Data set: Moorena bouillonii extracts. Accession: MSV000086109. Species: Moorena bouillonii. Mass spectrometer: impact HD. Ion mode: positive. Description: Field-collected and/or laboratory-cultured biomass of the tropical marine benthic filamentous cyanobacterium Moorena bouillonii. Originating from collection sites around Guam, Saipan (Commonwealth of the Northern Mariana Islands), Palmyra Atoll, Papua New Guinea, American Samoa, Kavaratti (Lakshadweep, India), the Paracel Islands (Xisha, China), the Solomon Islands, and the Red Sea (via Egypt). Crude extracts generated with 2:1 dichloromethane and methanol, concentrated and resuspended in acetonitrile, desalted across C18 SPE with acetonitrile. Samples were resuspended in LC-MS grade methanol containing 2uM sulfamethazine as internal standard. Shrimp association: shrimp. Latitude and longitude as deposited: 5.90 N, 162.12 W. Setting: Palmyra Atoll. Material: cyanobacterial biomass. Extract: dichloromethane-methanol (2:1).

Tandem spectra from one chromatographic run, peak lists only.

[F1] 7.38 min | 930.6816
mz_array = [156.116, 210.131, 211.135, 262.126, 362.182, 423.278, 489.288, 575.189, 576.428, 616.394, 617.398, 634.404, 635.403, 677.470, 803.582, 927.722, 928.670, 930.681];
intensity_array = [1, 13, 1, 4, 3, 1, 3, 1, 1, 8, 2, 3, 2, 1, 1, 1, 5, 100];

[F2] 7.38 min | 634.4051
mz_array = [100.082, 124.995, 156.117, 210.131, 211.132, 225.057, 226.061, 232.116, 250.125, 312.168, 352.164, 353.169, 354.164, 479.271, 480.273, 631.484, 632.621, 634.402];
intensity_array = [3, 3, 4, 18, 3, 50, 3, 10, 2, 3, 47, 9, 2, 27, 7, 5, 3, 100];

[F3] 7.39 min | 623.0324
mz_array = [125.965, 289.931, 290.916, 331.945, 351.950, 353.946, 393.964, 395.960, 413.971, 415.967, 455.983, 457.978, 475.991, 477.985, 540.004, 541.006, 558.015, 623.032];
intensity_array = [5, 6, 4, 10, 8, 4, 22, 6, 14, 12, 19, 5, 20, 35, 91, 11, 31, 100];

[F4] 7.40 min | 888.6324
mz_array = [210.131, 505.285, 531.237, 549.247, 559.233, 591.259, 592.262, 593.266, 608.263, 609.271, 610.273, 611.273, 632.388, 633.392, 634.394, 869.565, 870.564, 886.652];
intensity_array = [3, 2, 6, 4, 4, 52, 17, 4, 7, 25, 8, 2, 100, 36, 8, 6, 3, 2];

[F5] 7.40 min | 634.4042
mz_array = [124.994, 156.117, 210.133, 211.134, 225.057, 226.060, 232.114, 250.128, 330.273, 352.164, 353.166, 355.257, 479.270, 480.274, 631.488, 632.578, 632.612, 634.404];
intensity_array = [5, 4, 22, 4, 44, 4, 8, 3, 2, 49, 7, 2, 29, 6, 4, 3, 3, 100];

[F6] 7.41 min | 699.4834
mz_array = [100.083, 210.131, 299.051, 400.276, 401.278, 408.231, 445.288, 446.289, 527.403, 613.445, 613.590, 614.446, 696.521, 696.594, 696.747, 697.593, 697.744, 699.482];
intensity_array = [2, 3, 3, 19, 3, 2, 12, 2, 3, 23, 4, 13, 4, 64, 3, 29, 3, 100];

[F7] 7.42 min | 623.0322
mz_array = [289.932, 331.944, 333.939, 351.951, 353.947, 373.957, 393.964, 395.960, 413.970, 415.966, 455.983, 457.979, 475.990, 477.985, 540.004, 541.006, 558.015, 623.031];
intensity_array = [8, 12, 4, 9, 6, 6, 20, 6, 15, 15, 19, 6, 22, 39, 100, 11, 31, 100];

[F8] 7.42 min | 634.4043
mz_array = [100.083, 124.993, 156.117, 210.131, 211.134, 225.056, 226.060, 232.114, 352.164, 353.169, 355.247, 359.247, 383.254, 479.268, 480.268, 631.488, 632.490, 634.404];
intensity_array = [3, 4, 3, 20, 5, 53, 6, 10, 55, 11, 2, 2, 3, 32, 10, 4, 3, 100];

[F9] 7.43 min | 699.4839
mz_array = [100.082, 156.115, 311.279, 400.274, 401.276, 445.288, 446.293, 527.412, 528.406, 613.444, 613.593, 614.446, 696.525, 696.592, 696.747, 697.530, 697.596, 699.483];
intensity_array = [3, 2, 3, 14, 6, 8, 2, 4, 2, 28, 2, 13, 4, 61, 2, 4, 31, 100];

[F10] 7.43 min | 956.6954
mz_array = [209.061, 210.131, 262.130, 263.127, 362.187, 363.191, 447.277, 489.289, 561.253, 602.440, 616.397, 617.394, 632.390, 702.503, 956.696];
intensity_array = [1, 5, 4, 2, 2, 3, 1, 4, 1, 1, 8, 3, 2, 2, 100];

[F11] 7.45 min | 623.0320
mz_array = [289.932, 290.914, 291.926, 331.944, 351.951, 353.946, 393.963, 413.971, 415.964, 455.983, 457.980, 475.989, 477.986, 478.981, 540.004, 541.006, 558.015, 623.032];
intensity_array = [8, 4, 4, 13, 8, 4, 21, 12, 13, 19, 6, 19, 38, 5, 92, 10, 32, 100];

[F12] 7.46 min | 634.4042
mz_array = [124.995, 210.132, 211.135, 225.057, 226.061, 232.114, 257.173, 312.169, 334.152, 352.165, 353.168, 383.247, 384.253, 479.269, 480.276, 631.491, 632.616, 634.405];
intensity_array = [4, 21, 2, 53, 6, 8, 2, 3, 2, 52, 13, 14, 4, 27, 10, 4, 2, 100];

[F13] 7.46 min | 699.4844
mz_array = [121.074, 123.055, 184.022, 193.067, 210.127, 311.285, 400.277, 401.283, 408.232, 445.291, 446.290, 613.449, 614.442, 696.592, 697.530, 697.598, 697.740, 699.487];
intensity_array = [2, 2, 2, 4, 5, 5, 30, 6, 4, 7, 2, 6, 3, 100, 7, 64, 3, 46];

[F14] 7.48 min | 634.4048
mz_array = [100.084, 124.994, 156.115, 210.131, 211.134, 225.056, 226.059, 232.114, 250.125, 352.165, 353.167, 383.246, 384.250, 479.270, 480.272, 631.494, 632.497, 634.405];
intensity_array = [2, 4, 4, 18, 4, 49, 6, 5, 4, 55, 10, 24, 3, 33, 6, 5, 2, 100];

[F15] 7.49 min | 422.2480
mz_array = [100.083, 114.100, 115.103, 160.110, 166.101, 237.093, 293.120, 422.248];
intensity_array = [3, 100, 8, 8, 6, 4, 3, 15];

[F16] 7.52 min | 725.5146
mz_array = [104.034, 210.131, 230.110, 391.290, 392.292, 412.088, 413.092, 414.089, 415.092, 432.237, 468.217, 471.351, 685.440, 686.447, 722.598, 723.547, 723.607, 725.513];
intensity_array = [3, 3, 3, 31, 8, 23, 4, 7, 3, 3, 3, 4, 5, 4, 17, 5, 9, 100];

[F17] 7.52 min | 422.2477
mz_array = [100.083, 114.101, 115.105, 121.035, 149.116, 166.103, 184.116, 209.061, 420.275, 422.246];
intensity_array = [6, 100, 12, 4, 4, 5, 5, 4, 5, 18];

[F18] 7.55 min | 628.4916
mz_array = [140.083, 141.084, 158.096, 159.098, 352.276, 353.277, 355.060, 374.258, 375.264, 392.266, 625.478, 626.499, 628.492];
intensity_array = [20, 2, 34, 2, 22, 8, 2, 100, 23, 4, 4, 2, 10];

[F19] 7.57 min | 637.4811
mz_array = [124.996, 156.117, 210.131, 225.057, 226.060, 232.113, 257.175, 352.165, 353.168, 383.248, 384.252, 429.329, 479.268, 480.271, 510.402, 634.404, 635.408, 637.482];
intensity_array = [5, 4, 23, 51, 5, 10, 6, 45, 12, 75, 21, 4, 26, 8, 5, 74, 42, 100];

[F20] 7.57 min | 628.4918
mz_array = [83.054, 140.083, 158.095, 159.100, 180.079, 195.154, 210.134, 223.043, 352.277, 353.282, 355.061, 374.259, 375.261, 376.265, 392.273, 625.475, 626.481, 628.488];
intensity_array = [5, 19, 31, 3, 2, 2, 3, 2, 32, 9, 2, 100, 25, 3, 6, 4, 2, 13];

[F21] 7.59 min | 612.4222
mz_array = [84.996, 100.083, 101.084, 103.012, 156.115, 157.063, 158.067, 185.061, 186.061, 210.130, 211.132, 262.132, 284.171, 312.170, 313.172, 314.173, 359.248, 383.252];
intensity_array = [29, 34, 4, 5, 26, 29, 6, 38, 4, 31, 8, 3, 12, 100, 21, 5, 18, 5];

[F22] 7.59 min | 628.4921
mz_array = [100.085, 140.083, 141.085, 158.095, 159.096, 195.155, 210.131, 299.048, 352.275, 353.281, 357.058, 374.259, 375.262, 376.264, 392.267, 625.477, 626.489, 628.491];
intensity_array = [3, 22, 3, 31, 3, 4, 4, 3, 27, 8, 3, 100, 21, 3, 5, 3, 2, 8];

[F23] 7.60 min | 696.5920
mz_array = [125.071, 156.118, 190.885, 193.065, 206.098, 210.132, 311.283, 400.276, 401.280, 402.280, 445.291, 503.344, 619.502, 637.490, 638.485, 693.508, 694.513, 696.592];
intensity_array = [1, 1, 2, 2, 1, 1, 3, 28, 4, 2, 2, 3, 1, 2, 2, 2, 2, 100];

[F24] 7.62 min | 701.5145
mz_array = [156.116, 353.277, 355.055, 400.280, 401.278, 493.362, 494.363, 503.342, 504.347, 574.439, 697.589, 698.542, 698.601, 698.683, 699.501, 699.597, 699.692, 701.513];
intensity_array = [1, 2, 2, 2, 1, 2, 2, 4, 4, 4, 2, 1, 8, 3, 4, 5, 3, 100];

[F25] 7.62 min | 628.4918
mz_array = [109.072, 140.084, 158.095, 159.096, 195.156, 210.134, 225.059, 312.168, 352.163, 352.276, 353.277, 374.259, 375.262, 392.271, 625.039, 625.478, 626.530, 628.493];
intensity_array = [3, 17, 21, 5, 6, 5, 5, 3, 4, 24, 6, 100, 22, 6, 3, 5, 2, 10];

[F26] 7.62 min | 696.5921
mz_array = [193.065, 206.097, 248.182, 326.249, 353.272, 400.276, 401.277, 402.281, 475.313, 493.364, 503.344, 574.436, 611.655, 619.510, 693.502, 694.518, 694.568, 696.592];
intensity_array = [2, 1, 1, 2, 1, 22, 9, 1, 1, 1, 3, 2, 1, 2, 2, 2, 1, 100];

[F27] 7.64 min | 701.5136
mz_array = [326.250, 353.274, 355.063, 400.279, 401.284, 423.286, 475.313, 493.360, 494.368, 503.347, 504.357, 574.434, 575.441, 698.598, 698.680, 699.501, 699.604, 701.514];
intensity_array = [2, 1, 1, 1, 1, 1, 1, 3, 2, 6, 2, 3, 2, 8, 2, 2, 2, 100];

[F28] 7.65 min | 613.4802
mz_array = [84.998, 100.083, 156.115, 157.063, 185.060, 210.131, 284.172, 312.169, 313.173, 359.247, 360.250, 361.253, 613.480];
intensity_array = [6, 8, 9, 9, 12, 11, 3, 20, 7, 72, 14, 2, 100];

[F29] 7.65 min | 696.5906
mz_array = [190.880, 248.184, 311.281, 326.243, 395.246, 400.277, 401.278, 423.280, 445.284, 493.364, 494.374, 503.345, 574.431, 619.508, 693.508, 693.602, 694.513, 696.592];
intensity_array = [1, 2, 2, 2, 1, 28, 7, 1, 1, 2, 1, 2, 2, 3, 3, 1, 2, 100];

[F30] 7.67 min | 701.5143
mz_array = [326.245, 353.272, 367.291, 395.247, 401.280, 475.318, 493.364, 494.369, 503.348, 504.351, 574.437, 575.438, 698.600, 698.685, 699.498, 699.600, 699.695, 701.514];
intensity_array = [2, 1, 2, 1, 1, 1, 3, 2, 4, 2, 3, 2, 4, 1, 1, 2, 1, 100];

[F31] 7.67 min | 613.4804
mz_array = [84.997, 100.083, 156.116, 157.063, 185.060, 186.065, 210.131, 284.173, 312.170, 313.174, 359.247, 360.249, 361.254, 613.480];
intensity_array = [6, 6, 4, 8, 10, 2, 9, 2, 20, 2, 80, 19, 2, 100];

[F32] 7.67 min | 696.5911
mz_array = [193.061, 326.244, 353.272, 367.290, 400.276, 401.280, 419.317, 489.330, 493.363, 503.350, 574.435, 619.508, 637.484, 693.477, 693.547, 694.521, 694.590, 696.592];
intensity_array = [1, 1, 2, 1, 29, 7, 1, 1, 2, 3, 2, 3, 1, 1, 1, 2, 1, 100];

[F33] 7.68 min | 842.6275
mz_array = [210.131, 262.128, 263.132, 362.186, 363.197, 488.369, 489.288, 490.290, 565.246, 588.421, 589.430, 609.272, 616.396, 687.490, 715.532, 839.497, 840.509, 842.627];
intensity_array = [7, 10, 2, 6, 2, 3, 4, 2, 1, 6, 3, 2, 5, 1, 3, 2, 2, 100];

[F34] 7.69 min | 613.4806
mz_array = [84.997, 100.083, 156.116, 157.062, 185.061, 210.132, 284.170, 312.170, 313.172, 359.247, 360.251, 361.255, 613.480];
intensity_array = [6, 4, 5, 4, 8, 6, 2, 12, 3, 76, 17, 2, 100];

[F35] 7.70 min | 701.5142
mz_array = [326.249, 353.273, 367.287, 395.249, 401.279, 423.280, 475.326, 493.360, 494.367, 503.349, 504.351, 574.432, 575.445, 697.592, 698.598, 698.671, 699.600, 701.513];
intensity_array = [3, 1, 1, 2, 1, 1, 1, 2, 2, 3, 2, 2, 1, 1, 6, 1, 3, 100];

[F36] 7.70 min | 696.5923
mz_array = [193.065, 248.180, 311.280, 326.248, 353.273, 367.287, 395.249, 400.276, 401.282, 402.283, 423.282, 447.355, 493.353, 503.349, 574.435, 619.514, 693.503, 696.593];
intensity_array = [1, 1, 1, 2, 1, 1, 1, 27, 7, 1, 1, 1, 1, 3, 2, 1, 1, 100];

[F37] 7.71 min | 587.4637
mz_array = [259.228, 331.216, 359.247, 360.250, 558.020, 584.616, 585.446, 585.491, 587.464];
intensity_array = [1, 4, 66, 14, 5, 2, 4, 3, 100];

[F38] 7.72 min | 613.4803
mz_array = [84.997, 100.083, 156.117, 157.064, 185.061, 210.131, 312.170, 313.173, 359.247, 360.251, 361.256, 613.480];
intensity_array = [4, 3, 3, 3, 5, 4, 10, 2, 73, 18, 2, 100];

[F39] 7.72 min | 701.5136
mz_array = [326.247, 367.293, 395.252, 400.278, 401.280, 402.281, 423.286, 475.315, 493.363, 494.368, 503.347, 574.439, 575.448, 697.596, 698.598, 698.675, 699.595, 701.513];
intensity_array = [3, 1, 1, 1, 1, 2, 1, 2, 2, 2, 3, 4, 2, 2, 7, 1, 2, 100];

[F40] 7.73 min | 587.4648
mz_array = [105.043, 109.040, 149.112, 193.172, 251.109, 331.212, 332.216, 359.246, 360.250, 361.255, 475.991, 558.019, 584.615, 585.448, 585.600, 587.462];
intensity_array = [2, 2, 2, 4, 2, 3, 2, 64, 15, 2, 2, 6, 5, 7, 3, 100];

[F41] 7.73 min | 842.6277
mz_array = [210.132, 262.127, 263.132, 362.184, 363.189, 442.363, 488.364, 489.290, 560.385, 588.429, 589.427, 616.395, 617.397, 687.488, 715.530, 716.536, 839.499, 842.627];
intensity_array = [3, 8, 2, 5, 1, 2, 2, 5, 1, 5, 2, 5, 2, 1, 2, 2, 2, 100];

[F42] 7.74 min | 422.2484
mz_array = [114.100, 115.104, 121.039, 160.110, 166.102, 181.061, 193.063, 294.062, 321.136, 378.291, 422.249];
intensity_array = [100, 17, 9, 10, 6, 5, 4, 4, 5, 4, 24];

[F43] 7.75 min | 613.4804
mz_array = [84.997, 100.082, 156.115, 157.063, 185.061, 210.131, 284.172, 312.170, 313.174, 359.247, 360.251, 361.252, 613.481];
intensity_array = [5, 5, 3, 6, 6, 5, 2, 11, 2, 75, 20, 3, 100];

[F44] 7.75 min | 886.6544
mz_array = [262.129, 531.239, 532.243, 549.248, 559.231, 591.260, 592.264, 593.267, 608.264, 609.271, 610.274, 611.278, 616.392, 632.449, 869.566, 870.566, 883.661, 886.655];
intensity_array = [6, 6, 3, 7, 5, 55, 19, 4, 11, 39, 14, 3, 5, 3, 6, 3, 2, 100];

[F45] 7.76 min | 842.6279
mz_array = [210.130, 262.127, 263.129, 362.185, 363.188, 488.365, 489.293, 490.300, 560.390, 588.424, 589.428, 616.392, 617.396, 687.497, 715.523, 716.533, 839.495, 842.628];
intensity_array = [2, 11, 2, 9, 1, 2, 4, 1, 2, 6, 2, 6, 2, 2, 3, 1, 1, 100];

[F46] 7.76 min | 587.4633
mz_array = [181.060, 259.227, 277.243, 331.212, 332.212, 359.248, 360.249, 558.012, 559.016, 584.607, 585.280, 585.444, 585.612, 587.464];
intensity_array = [2, 2, 3, 3, 2, 77, 18, 5, 2, 2, 2, 10, 4, 100];

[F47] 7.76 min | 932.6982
mz_array = [210.133, 262.125, 263.127, 362.186, 423.302, 489.290, 578.441, 616.394, 618.398, 805.599, 928.701, 929.699, 930.696, 932.696];
intensity_array = [2, 2, 1, 4, 1, 2, 1, 6, 1, 2, 2, 5, 4, 100];

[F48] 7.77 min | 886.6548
mz_array = [262.128, 362.185, 489.290, 531.237, 549.247, 550.250, 559.232, 591.260, 592.264, 593.265, 608.263, 609.270, 610.274, 611.277, 616.393, 632.454, 869.563, 886.654];
intensity_array = [8, 4, 3, 4, 5, 2, 3, 37, 16, 3, 8, 28, 10, 2, 5, 3, 3, 100];

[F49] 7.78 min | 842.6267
mz_array = [210.131, 211.134, 262.126, 263.133, 362.186, 363.188, 488.363, 489.290, 490.291, 588.422, 589.430, 616.393, 617.398, 687.498, 715.527, 716.529, 839.502, 842.627];
intensity_array = [4, 1, 10, 1, 6, 1, 1, 5, 2, 4, 2, 6, 2, 1, 3, 2, 2, 100];

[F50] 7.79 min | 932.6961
mz_array = [210.132, 262.128, 362.184, 363.193, 474.287, 489.294, 490.296, 578.446, 616.392, 617.395, 632.382, 678.492, 805.599, 806.605, 928.707, 929.706, 930.690, 932.697];
intensity_array = [4, 5, 2, 1, 1, 2, 1, 2, 7, 2, 1, 1, 1, 1, 2, 6, 4, 100];

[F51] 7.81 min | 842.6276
mz_array = [210.130, 262.128, 263.129, 333.232, 362.187, 363.189, 433.291, 474.291, 489.290, 490.287, 588.424, 589.426, 616.392, 617.399, 687.501, 715.529, 716.524, 842.628];
intensity_array = [5, 12, 2, 1, 6, 2, 1, 1, 4, 2, 3, 1, 8, 3, 1, 4, 2, 100];

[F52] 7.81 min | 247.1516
mz_array = [83.030, 107.034, 124.061, 126.072, 148.063, 149.064, 165.091, 189.094];
intensity_array = [2, 6, 100, 2, 25, 2, 11, 3];

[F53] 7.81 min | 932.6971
mz_array = [168.081, 210.132, 262.128, 362.194, 363.193, 489.291, 578.442, 579.435, 616.394, 617.397, 678.497, 679.509, 805.596, 806.601, 928.704, 929.703, 930.707, 932.698];
intensity_array = [1, 3, 4, 2, 1, 3, 1, 1, 6, 2, 2, 1, 1, 1, 4, 7, 3, 100];

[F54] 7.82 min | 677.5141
mz_array = [71.052, 97.072, 142.101, 172.997, 195.155, 226.201, 227.208, 504.512, 620.531, 674.581, 674.656, 675.498, 677.513];
intensity_array = [1, 1, 1, 1, 1, 5, 1, 1, 1, 1, 1, 2, 100];

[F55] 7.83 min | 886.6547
mz_array = [262.128, 362.187, 489.291, 531.237, 532.396, 549.247, 559.234, 591.261, 592.262, 608.263, 609.271, 610.273, 616.394, 617.394, 632.449, 759.553, 869.566, 886.654];
intensity_array = [7, 4, 3, 2, 2, 2, 1, 15, 5, 4, 13, 5, 5, 2, 3, 2, 1, 100];

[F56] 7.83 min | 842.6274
mz_array = [210.132, 262.128, 333.229, 362.186, 433.290, 474.286, 488.368, 489.288, 490.295, 560.391, 588.422, 589.431, 616.395, 617.394, 687.494, 715.525, 716.525, 842.627];
intensity_array = [4, 10, 1, 6, 1, 1, 1, 5, 1, 1, 4, 1, 5, 1, 1, 2, 1, 100];

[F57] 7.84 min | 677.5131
mz_array = [156.118, 170.133, 226.197, 227.201, 504.511, 505.511, 657.484, 674.590, 675.496, 675.544, 677.513];
intensity_array = [1, 1, 2, 1, 1, 1, 1, 1, 2, 1, 100];

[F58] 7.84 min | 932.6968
mz_array = [138.028, 210.130, 262.127, 362.185, 363.186, 474.287, 489.292, 490.290, 578.438, 616.393, 617.395, 678.488, 805.593, 806.610, 928.705, 929.709, 930.709, 932.698];
intensity_array = [1, 3, 4, 3, 1, 1, 3, 1, 1, 6, 2, 1, 1, 1, 6, 8, 3, 100];

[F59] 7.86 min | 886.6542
mz_array = [210.131, 262.127, 362.186, 377.258, 489.292, 532.396, 549.246, 591.259, 592.262, 608.262, 609.271, 610.275, 616.393, 617.397, 632.451, 633.454, 759.551, 886.654];
intensity_array = [1, 7, 4, 1, 3, 2, 2, 7, 3, 2, 8, 3, 5, 2, 3, 1, 2, 100];

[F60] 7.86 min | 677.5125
mz_array = [226.200, 227.209, 495.260, 551.325, 675.502, 677.513];
intensity_array = [3, 1, 1, 1, 1, 100];

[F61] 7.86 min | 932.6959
mz_array = [100.083, 210.130, 262.127, 362.187, 363.187, 489.293, 490.294, 578.438, 579.446, 616.394, 617.397, 678.498, 805.596, 807.601, 928.709, 929.704, 930.704, 932.697];
intensity_array = [1, 4, 5, 3, 1, 2, 1, 2, 1, 6, 2, 1, 1, 1, 5, 7, 3, 100];

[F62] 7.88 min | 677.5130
mz_array = [226.199, 495.267, 504.510, 551.336, 674.516, 675.501, 675.555, 677.513];
intensity_array = [2, 2, 1, 1, 1, 1, 1, 100];

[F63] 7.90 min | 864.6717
mz_array = [156.116, 210.131, 211.135, 253.239, 564.425, 565.431];
intensity_array = [3, 100, 13, 8, 13, 4];

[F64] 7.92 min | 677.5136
mz_array = [226.200, 227.202, 495.264, 504.506, 551.328, 607.392, 663.460, 675.496, 677.512];
intensity_array = [2, 1, 2, 1, 1, 1, 1, 1, 100];

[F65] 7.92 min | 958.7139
mz_array = [210.133, 262.125, 362.183, 489.293, 490.295, 616.398, 617.388, 831.618, 958.712];
intensity_array = [3, 4, 3, 6, 2, 5, 2, 2, 100];

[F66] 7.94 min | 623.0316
mz_array = [269.924, 289.932, 331.945, 333.941, 351.950, 373.956, 393.964, 413.971, 415.965, 455.982, 457.975, 475.991, 477.985, 540.004, 541.008, 558.015, 559.019, 623.031];
intensity_array = [4, 4, 9, 4, 6, 5, 20, 10, 9, 17, 6, 18, 30, 80, 11, 26, 5, 100];

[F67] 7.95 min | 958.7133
mz_array = [210.134, 262.127, 362.186, 489.284, 604.461, 616.390, 617.399, 704.513, 958.713];
intensity_array = [3, 4, 2, 2, 2, 4, 2, 1, 100];

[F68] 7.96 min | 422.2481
mz_array = [85.058, 100.081, 114.101, 115.104, 137.032, 160.112, 166.103, 177.067, 179.051, 195.082, 237.093, 422.247];
intensity_array = [4, 5, 100, 5, 4, 7, 6, 4, 4, 4, 5, 26];

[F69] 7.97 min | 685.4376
mz_array = [683.550, 685.437];
intensity_array = [1, 100];

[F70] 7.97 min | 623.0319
mz_array = [269.925, 289.930, 291.926, 331.944, 349.191, 351.950, 393.964, 395.959, 413.972, 415.966, 455.981, 457.979, 475.989, 477.986, 540.003, 541.009, 558.016, 623.031];
intensity_array = [4, 7, 5, 13, 5, 7, 22, 5, 12, 12, 19, 5, 21, 31, 93, 12, 34, 100];

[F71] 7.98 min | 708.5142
mz_array = [210.129, 398.286, 439.197, 440.203, 495.263, 496.267, 497.274, 551.326, 552.331, 553.337, 607.391, 608.393, 609.392, 639.495, 663.455, 664.461, 665.463, 708.514];
intensity_array = [7, 5, 17, 5, 82, 24, 5, 100, 38, 5, 98, 38, 10, 5, 80, 40, 7, 5];

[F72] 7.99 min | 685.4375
mz_array = [684.668, 685.326, 685.437];
intensity_array = [1, 1, 100];

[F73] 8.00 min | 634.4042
mz_array = [124.995, 156.114, 210.131, 211.138, 225.056, 226.062, 227.062, 232.115, 250.126, 334.153, 352.165, 353.168, 375.260, 383.248, 479.268, 480.272, 481.279, 634.403];
intensity_array = [4, 4, 17, 2, 49, 5, 2, 8, 3, 2, 45, 8, 3, 6, 29, 7, 2, 100];

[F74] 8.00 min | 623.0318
mz_array = [269.924, 287.936, 289.931, 299.183, 331.944, 349.190, 351.953, 393.964, 413.970, 415.967, 455.984, 457.981, 475.990, 477.984, 540.005, 541.005, 558.014, 623.032];
intensity_array = [5, 5, 5, 5, 12, 9, 5, 18, 10, 15, 17, 7, 22, 43, 89, 8, 33, 100];
